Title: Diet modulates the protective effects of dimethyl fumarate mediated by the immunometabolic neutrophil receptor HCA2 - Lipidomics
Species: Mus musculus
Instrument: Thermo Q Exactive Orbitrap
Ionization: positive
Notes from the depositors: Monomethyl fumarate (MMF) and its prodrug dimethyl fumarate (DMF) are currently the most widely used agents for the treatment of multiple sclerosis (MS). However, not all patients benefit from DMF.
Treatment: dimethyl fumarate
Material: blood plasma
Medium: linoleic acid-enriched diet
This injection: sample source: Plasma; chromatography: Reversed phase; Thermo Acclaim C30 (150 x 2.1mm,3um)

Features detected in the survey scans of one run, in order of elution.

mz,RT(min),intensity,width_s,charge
678.469,4.49,1.8e6,12,1
700.451,4.49,3.7e5,12,1
672.464,4.57,8.8e5,15,1
456.404,4.57,3.8e5,10,1
635.475,4.57,3.3e5,16,1
503.328,4.57,2.7e5,14,1
650.483,4.57,2.2e5,8,1
698.475,4.67,6.9e5,8,1
727.500,4.67,5.0e5,8,-
955.587,4.67,4.2e5,8,1
705.518,4.67,3.7e5,10,1
694.441,4.67,3.0e5,8,-
562.326,4.67,2.5e5,11,-
546.352,4.70,5.1e6,14,1
437.359,4.70,1.2e6,8,1
487.279,4.70,1.1e6,14,1
720.456,4.70,1.0e6,8,1
459.341,4.70,7.3e5,7,1
656.470,4.70,7.0e5,8,-
950.637,4.70,4.4e5,10,1
455.334,4.70,2.4e5,8,-
544.337,4.74,1.2e6,14,1
518.321,4.74,1.0e6,14,1
1227.680,4.74,7.2e5,8,1
1205.699,4.74,6.6e5,11,1
459.247,4.74,3.2e5,11,-
782.567,4.74,2.6e5,16,1
389.972,4.74,2.6e5,48,-
485.263,4.74,2.3e5,11,-
542.321,4.77,4.4e5,14,1
453.318,4.77,3.1e5,10,-
626.414,4.77,2.9e5,17,-
566.321,4.77,2.4e5,10,-
808.581,4.77,2.3e5,14,-
641.462,4.79,1.1e7,9,1
578.417,4.79,1.0e7,9,1
600.399,4.79,7.2e6,7,1
515.310,4.79,3.2e6,7,1
590.357,4.79,1.1e6,9,1
642.371,4.79,8.1e5,7,1
541.326,4.79,6.5e5,7,-
790.558,4.79,3.7e5,14,1
616.373,4.79,3.5e5,7,-
725.517,4.79,3.0e5,13,-
780.550,4.79,2.8e5,10,-
893.571,4.79,2.7e5,40,-
836.535,4.79,2.6e5,24,-
812.541,4.79,2.4e5,14,-
619.480,4.81,7.3e6,11,1
712.412,4.81,9.9e5,9,1
660.399,4.81,7.9e5,7,1
582.388,4.81,7.7e5,9,1
534.391,4.81,6.8e5,11,1
585.351,4.81,6.8e5,7,-
657.435,4.81,3.8e5,7,-
709.449,4.81,3.7e5,9,-
880.562,4.81,3.0e5,22,-
788.545,4.81,2.5e5,26,1
884.568,4.81,2.4e5,52,-
840.137,4.81,2.2e5,12,-
413.265,4.85,5.5e5,10,-
702.212,4.85,5.0e5,9,1
379.281,4.85,3.7e5,7,-
844.731,4.85,2.8e5,25,-
1211.685,4.85,2.8e5,10,-
919.586,4.85,2.3e5,13,-
1105.199,4.85,2.1e5,20,-
667.477,4.89,1.9e6,10,1
393.296,4.95,1.7e6,8,1
1338.710,4.95,6.5e5,11,1
792.102,4.95,2.7e5,26,-
836.127,4.95,2.5e5,24,-
920.593,4.95,2.3e5,53,-
1001.387,4.95,2.1e5,25,-
645.495,4.98,3.5e6,18,1
1011.613,4.98,1.8e6,7,1
604.432,4.98,1.7e6,12,1
1316.729,4.98,1.6e6,11,1
1333.755,4.98,4.1e5,9,-
853.538,4.98,3.3e5,36,-
1034.657,4.98,3.0e5,42,2
858.353,4.98,2.8e5,24,-
818.517,4.98,2.8e5,17,-
878.265,4.98,2.7e5,13,-
818.315,4.98,2.7e5,15,-
827.524,4.98,2.6e5,37,-
827.122,4.98,2.5e5,39,-
985.633,4.98,2.5e5,53,-
862.744,4.98,2.5e5,24,-
856.284,4.98,2.4e5,11,-
853.738,4.98,2.3e5,22,-
818.718,4.98,2.2e5,33,-
867.158,4.98,2.2e5,39,-
511.375,4.98,2.2e5,15,-
831.533,4.98,2.2e5,39,-
783.296,4.98,2.2e5,20,-
876.820,4.98,2.2e5,15,-
880.154,4.98,2.1e5,30,-
999.574,5.02,3.6e6,9,1
1006.659,5.02,3.2e6,9,1
